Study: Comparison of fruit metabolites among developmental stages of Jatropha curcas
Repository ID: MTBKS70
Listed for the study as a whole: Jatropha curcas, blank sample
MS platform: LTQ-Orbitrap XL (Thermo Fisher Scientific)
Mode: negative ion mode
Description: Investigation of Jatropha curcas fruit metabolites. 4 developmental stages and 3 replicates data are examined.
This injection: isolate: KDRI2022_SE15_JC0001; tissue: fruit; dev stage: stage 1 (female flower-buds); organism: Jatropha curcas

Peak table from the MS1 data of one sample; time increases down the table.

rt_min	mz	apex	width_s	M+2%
18.52	807.096	2.1e5	7	-
18.52	1167.419	1.5e5	10	-
18.52	960.221	1.4e5	12	-
18.55	654.041	9.0e5	8	-
18.55	361.150	3.6e5	8	-
18.55	641.171	3.0e5	8	-
18.55	513.161	2.1e5	8	-
18.55	947.245	2.1e5	7	-
18.55	1309.091	1.8e5	10	-
18.55	745.176	1.6e5	8	-
18.55	735.155	1.6e5	11	-
18.55	406.165	1.5e5	8	-
18.55	685.044	1.4e5	15	-
18.58	771.188	1.3e6	8	12
18.58	175.061	9.6e5	10	-
18.58	576.126	9.5e5	8	-
18.58	655.150	5.8e5	12	-
18.58	643.177	5.7e5	8	-
18.58	955.152	2.9e5	7	-
18.58	1073.072	1.7e5	17	29
18.58	626.054	1.4e5	10	-
18.61	915.230	2.3e5	7	-
18.61	189.067	1.7e5	8	-
18.61	654.186	1.5e5	10	-
18.61	887.235	1.4e5	7	-
18.63	611.161	8.7e5	12	-
18.63	793.186	4.5e5	10	-
18.63	720.157	3.9e5	10	-
18.63	385.113	2.8e5	9	-
18.63	710.233	1.6e5	8	-
18.63	693.250	1.5e5	10	-
18.63	387.224	1.5e5	7	-
18.66	658.188	9.6e5	9	-
18.66	1081.249	6.9e5	10	-
18.69	422.159	9.5e5	17	-
18.69	395.192	9.5e5	7	-
18.69	740.276	3.0e5	10	-
18.69	773.083	2.8e5	15	20
18.69	751.219	2.6e5	12	-
18.69	876.328	1.6e5	28	-
18.69	741.189	1.4e5	12	-
18.72	866.200	6.6e5	9	-
18.72	443.082	4.4e5	9	-
18.72	891.197	2.8e5	9	-
18.72	405.103	2.5e5	9	-
18.72	757.259	1.7e5	9	-
18.72	911.203	1.5e5	9	-
18.72	317.040	1.4e5	10	-
18.72	669.049	1.4e5	9	-
18.75	701.212	1.1e6	12	7
18.75	388.080	1.1e6	12	27
18.75	190.051	1.1e6	12	-
18.75	572.072	6.7e5	12	64
18.75	705.214	4.8e5	10	-
18.75	593.129	3.8e5	12	-
18.75	391.124	3.7e5	9	-
18.75	455.061	3.3e5	10	-
18.75	671.064	3.3e5	10	38
18.75	232.061	2.8e5	12	-
18.75	863.209	2.7e5	9	-
18.75	333.119	2.4e5	12	-
18.75	732.062	1.7e5	25	-
18.75	449.108	1.6e5	9	-
18.75	415.099	1.5e5	12	-
18.78	191.035	3.6e5	9	-
18.78	702.196	2.7e5	9	-
18.78	389.064	2.5e5	9	-
18.78	759.085	2.0e5	9	-
18.78	573.056	1.7e5	9	-
18.78	401.145	1.7e5	13	-
18.78	581.129	1.6e5	7	-
18.78	409.186	1.4e5	7	-
18.81	639.155	7.5e5	8	-
18.81	593.150	6.7e5	9	-
18.81	1103.083	2.6e5	18	21
18.83	573.033	8.5e5	10	-
18.83	582.038	7.8e5	12	-
18.83	477.048	6.3e5	13	-
18.83	1147.073	3.5e5	20	28
18.83	1225.282	1.8e5	10	-
18.83	642.181	1.6e5	13	-
18.83	1165.585	1.5e5	12	-
18.83	816.517	1.5e5	8	-
18.86	955.104	9.1e5	8	15
18.86	565.155	6.6e5	8	-
18.86	551.038	3.6e5	13	-
18.86	612.164	2.5e5	10	-
18.86	1129.063	1.9e5	21	19
18.86	604.113	1.8e5	7	-
18.86	189.067	1.8e5	8	-
18.86	847.213	1.6e5	8	-
18.86	692.093	1.6e5	18	-
18.86	1471.170	1.4e5	7	-
18.92	928.243	6.9e5	10	9
18.92	799.104	6.1e5	11	67
18.92	405.103	6.0e5	8	-
18.92	447.150	4.8e5	8	-
18.92	1205.282	3.0e5	6	-
18.92	655.150	2.5e5	6	-
18.92	642.130	2.2e5	10	-
18.92	1195.253	2.0e5	6	-
18.92	649.155	1.5e5	15	-
18.92	1162.180	1.5e5	6	-
18.94	625.140	1.1e6	13	-
18.94	649.176	2.5e5	8	-
18.94	1449.857	1.5e5	8	-
18.94	718.072	1.4e5	10	-
18.97	319.139	5.5e5	10	-
18.97	1449.356	2.9e5	8	27
18.97	967.306	2.5e5	8	-
18.97	905.190	2.2e5	11	-
18.97	899.281	1.9e5	6	-
18.97	1159.786	1.6e5	8	-
18.97	1304.322	1.5e5	6	-
18.99	387.165	9.3e5	10	-
18.99	677.244	9.2e5	6	-
18.99	427.181	5.9e5	10	-
18.99	1011.255	5.3e5	13	-
18.99	609.218	5.3e5	8	-
18.99	245.082	4.9e5	10	-
18.99	352.067	4.3e5	10	-
18.99	671.254	3.3e5	6	-
18.99	1399.173	2.0e5	6	-
18.99	1279.230	1.5e5	8	-
19.02	615.126	7.6e5	10	29
19.02	928.260	4.3e5	10	-
19.02	379.066	2.2e5	11	-
19.02	133.014	2.0e5	24	-
19.02	513.034	1.6e5	10	-
19.02	989.160	1.4e5	6	-
19.05	817.203	4.2e5	8	-
19.05	554.043	4.2e5	13	-
19.05	1441.322	3.4e5	8	44
19.05	865.197	3.2e5	7	-
19.05	325.092	2.5e5	8	-
19.05	421.164	2.3e5	7	-
19.05	907.192	2.1e5	8	-
19.05	969.082	1.6e5	13	-
19.05	815.094	1.5e5	8	-
19.05	375.093	1.5e5	8	-
19.08	720.158	1.0e6	8	-
19.08	577.134	8.0e5	7	-
19.08	657.181	4.8e5	7	-
19.08	987.094	4.3e5	13	20
19.08	761.184	3.0e5	7	-
19.08	793.186	2.5e5	11	-
19.08	938.225	2.4e5	8	-
19.10	1015.270	1.3e6	8	16
19.10	237.044	2.3e5	10	-
19.10	1161.345	2.1e5	7	-
19.10	193.050	1.8e5	10	-
19.13	659.091	2.3e5	11	-
19.13	1013.270	2.1e5	8	-
19.13	673.179	1.7e5	7	-
19.13	481.114	1.5e5	8	-
19.13	313.092	1.4e5	11	-
19.16	1307.903	1.0e6	7	-
19.16	271.061	7.7e5	10	-
19.16	1220.374	5.7e5	10	24
19.16	1239.374	5.1e5	7	23
19.16	525.124	4.7e5	10	-
19.16	125.024	4.4e5	16	-
19.16	1091.235	3.8e5	8	62
19.16	569.150	2.1e5	10	-
19.19	623.197	5.7e5	7	-
19.19	823.301	4.8e5	10	-
19.19	435.118	3.4e5	13	-
19.19	305.070	3.4e5	10	-
19.19	297.098	2.4e5	11	-
19.19	871.222	2.2e5	8	-
19.19	481.121	2.1e5	11	-
19.19	741.205	2.0e5	7	-
19.19	1354.295	1.8e5	7	-
19.21	1407.882	3.3e5	5	-
19.21	1189.312	2.7e5	5	-
19.21	893.213	2.5e5	6	-
19.21	1136.227	2.4e5	8	-
19.21	1347.305	2.4e5	8	-
19.21	1129.238	1.7e5	10	-
19.21	595.166	1.5e5	20	-
19.21	918.158	1.4e5	7	-
19.24	965.052	1.3e6	8	15
19.24	457.077	3.8e5	8	-
19.24	635.067	2.4e5	6	-
19.24	1230.220	1.8e5	5	-
19.24	911.169	1.5e5	8	-
19.27	1387.209	8.6e5	8	39
19.27	465.067	7.4e5	8	-
19.27	681.093	5.1e5	6	-
19.27	984.197	4.6e5	6	-
19.27	563.139	4.0e5	8	-
19.27	855.057	3.4e5	6	47
19.27	317.040	3.2e5	6	-
19.27	1271.182	2.5e5	6	-
19.27	482.022	2.4e5	10	-
19.27	321.025	2.3e5	29	-
19.27	1011.651	2.1e5	6	-
19.27	698.083	1.6e5	6	-
19.27	570.068	1.5e5	8	-
19.27	901.276	1.4e5	8	-
19.29	511.145	6.6e5	6	-
19.29	465.139	3.4e5	6	-
19.29	520.108	2.9e5	8	-
19.29	773.083	2.6e5	11	-
19.29	1487.189	2.1e5	6	-
19.32	1269.120	1.0e6	6	-
19.32	1169.140	7.3e5	10	-
19.32	864.189	3.3e5	10	-
19.32	371.098	2.1e5	8	-
19.35	951.019	3.9e5	15	-
19.35	387.129	3.2e5	10	-
19.35	950.985	2.1e5	15	-
19.35	951.131	1.8e5	16	-
19.35	951.167	1.8e5	10	-
19.35	1126.630	1.8e5	13	-
19.35	1481.465	1.4e5	7	-
19.37	1125.627	2.1e5	12	-
19.40	933.062	4.8e5	10	-
19.40	951.033	3.9e5	12	12
19.40	951.007	2.4e5	13	-
19.40	950.999	2.2e5	15	-
19.40	1418.104	1.6e5	9	-
19.40	585.017	1.4e5	16	-
19.43	466.027	8.3e5	13	-
19.43	951.104	5.0e5	16	-
19.43	937.219	1.6e5	10	-
19.46	325.092	4.0e5	16	-
19.46	1435.108	3.5e5	8	-
19.46	452.030	1.7e5	23	-
19.46	493.021	1.5e5	15	-
19.49	952.045	4.4e5	16	-
19.49	363.165	3.7e5	8	-
19.49	497.093	2.4e5	11	-
19.49	483.077	1.6e5	12	-
19.49	585.218	1.4e5	6	-
19.51	959.070	7.8e5	13	-
19.51	405.103	5.2e5	8	-
19.51	389.181	2.4e5	18	-
19.51	495.113	1.8e5	8	-
19.51	1204.639	1.5e5	10	-
19.54	469.265	4.8e5	8	-
19.54	1145.070	4.2e5	11	-
19.54	572.032	3.2e5	14	-
19.57	467.035	5.2e5	18	-
19.57	949.057	4.0e5	13	-
19.57	474.025	3.1e5	16	-
19.57	967.569	2.7e5	10	-
19.57	1109.140	2.3e5	11	-
19.57	1348.130	2.1e5	10	-
19.57	1060.175	1.8e5	6	-
19.57	1348.632	1.7e5	13	-
19.57	1008.221	1.4e5	14	-
19.59	1118.099	5.7e5	13	-
19.59	671.064	4.5e5	10	25
19.59	129.056	2.9e5	13	-
19.59	1011.255	2.2e5	10	-
19.59	528.126	1.5e5	8	-
19.59	561.033	1.5e5	10	-
19.59	371.098	1.4e5	13	-
19.59	1356.129	1.4e5	6	-
19.62	463.051	3.4e5	10	-
19.62	664.028	1.9e5	16	-
19.62	1109.038	1.5e5	14	-
19.65	169.014	2.7e5	39	-
19.65	720.158	2.3e5	10	-
19.65	1119.603	2.2e5	14	-
19.65	557.023	1.8e5	7	-
19.67	1039.589	5.7e5	21	-
19.67	543.184	5.0e5	8	-
19.67	1040.092	3.3e5	13	-
19.67	568.071	2.9e5	21	64
19.67	697.211	2.6e5	15	-
19.67	649.155	2.2e5	8	-
19.67	672.158	1.8e5	11	-
19.67	355.103	1.6e5	8	-
19.67	869.193	1.4e5	10	-
19.70	385.113	7.4e5	8	-
19.70	1127.606	5.3e5	10	-
19.70	349.105	3.9e5	23	-
19.70	1145.115	2.1e5	13	28
19.70	547.239	2.1e5	8	-
19.70	1146.688	1.7e5	15	-
19.70	369.130	1.6e5	8	-
19.70	323.124	1.4e5	8	-
19.70	937.720	1.4e5	12	-
19.73	661.049	5.5e5	8	-
19.73	207.060	4.7e5	21	-
19.73	317.040	3.7e5	13	-
19.73	427.181	3.4e5	12	-
19.73	487.181	2.0e5	8	-
19.73	335.134	2.0e5	7	-
19.73	652.043	1.8e5	10	-
19.73	525.124	1.6e5	8	-
19.73	672.119	1.5e5	12	-
19.73	479.118	1.4e5	7	-
19.76	603.145	3.4e5	10	-
19.76	573.032	2.0e5	11	-
19.76	557.140	2.0e5	13	-
19.76	379.160	1.8e5	10	-
19.76	579.062	1.8e5	8	-
19.76	497.093	1.4e5	7	-
19.79	505.098	6.8e5	6	-
19.79	435.129	3.6e5	10	-
19.79	1147.073	2.2e5	10	-
19.79	793.688	2.0e5	8	-
19.81	1101.068	5.2e5	8	14
19.81	691.127	5.1e5	8	41
19.81	1004.260	4.0e5	6	-
19.81	983.099	2.1e5	10	-
19.81	875.120	2.0e5	11	-
19.81	493.098	1.8e5	8	-
19.84	532.138	9.2e5	12	-
19.84	839.187	8.0e5	6	-
19.84	563.154	2.0e5	12	-
19.84	563.120	1.9e5	9	-
19.84	999.276	1.9e5	9	-
19.84	159.066	1.9e5	9	-
19.86	402.999	7.0e5	11	62
19.86	912.249	2.6e5	11	15
19.86	140.011	2.6e5	11	-
19.86	1174.294	2.3e5	6	-
19.86	185.034	2.1e5	11	-
19.86	168.006	2.1e5	12	-
19.86	1173.290	1.8e5	6	-
19.86	219.006	1.7e5	11	-
19.86	139.004	1.5e5	12	-
19.86	563.115	1.4e5	11	-
19.86	1048.184	1.4e5	8	-
19.86	183.033	1.4e5	9	-
19.89	747.176	5.9e5	8	-
19.89	1409.359	4.4e5	6	-
19.89	1321.250	2.2e5	8	-
19.89	1163.263	2.2e5	8	30
19.89	124.017	2.1e5	12	-
19.89	1476.397	2.0e5	8	-
19.89	1039.179	1.8e5	9	-
19.89	1352.345	1.6e5	6	-
19.92	1287.337	6.2e5	8	26
19.92	1130.190	4.1e5	6	-
19.92	1412.263	2.7e5	8	-
19.92	1283.109	2.6e5	15	-
19.92	641.553	2.1e5	9	-
19.92	125.024	1.5e5	26	-
19.94	787.098	3.4e5	12	-
19.94	1157.295	1.8e5	6	-
19.94	534.211	1.8e5	8	-
19.97	1119.078	7.5e5	12	21
19.97	325.092	6.3e5	8	-
19.97	593.150	5.4e5	9	-
19.97	1167.281	2.8e5	8	-
19.97	557.038	2.2e5	11	-
19.97	928.143	1.9e5	6	-
19.97	1173.308	1.5e5	6	-
19.97	387.165	1.4e5	7	-
19.99	865.197	6.7e5	14	13
19.99	329.066	3.3e5	14	-
19.99	559.035	3.1e5	13	-
19.99	899.223	2.9e5	12	-
19.99	315.072	2.6e5	7	-
19.99	1053.249	2.3e5	7	-
19.99	639.111	2.3e5	8	-
20.02	495.113	3.4e5	19	-
20.02	485.084	2.8e5	16	33
20.02	1203.303	2.4e5	8	-
20.02	167.035	2.0e5	19	-
20.02	911.202	1.9e5	9	-
20.02	337.150	1.6e5	8	-
20.02	823.193	1.5e5	6	-
20.04	289.071	1.2e6	8	-
20.04	798.217	3.7e5	16	-
20.04	675.132	3.5e5	10	32
20.04	988.264	3.2e5	6	-
20.04	1001.109	3.0e5	11	16
20.04	1279.319	2.6e5	6	-
20.04	1089.271	2.5e5	8	-
20.04	617.113	2.2e5	8	-
20.04	859.125	2.2e5	6	55
20.04	886.124	2.1e5	6	-
20.04	879.117	2.1e5	8	-
20.04	638.046	2.0e5	12	-
20.04	669.077	1.8e5	18	85
20.04	575.209	1.7e5	12	-
20.07	576.126	5.3e5	10	-
20.07	788.105	2.4e5	10	-
20.07	475.145	2.3e5	11	-
20.07	974.248	2.2e5	8	-
20.07	638.180	1.8e5	8	-
20.07	1075.255	1.8e5	7	-
20.07	355.103	1.7e5	8	-
20.07	845.109	1.5e5	7	-
20.10	1153.259	4.0e5	14	32
20.10	661.116	3.3e5	8	-
20.10	1163.068	2.8e5	12	-
20.10	797.111	1.9e5	8	-
20.10	668.056	1.8e5	12	-
20.10	958.127	1.5e5	5	-
20.10	672.119	1.4e5	13	-
20.13	987.093	4.4e5	19	16
20.13	379.160	2.7e5	9	-
20.13	385.113	2.2e5	9	-
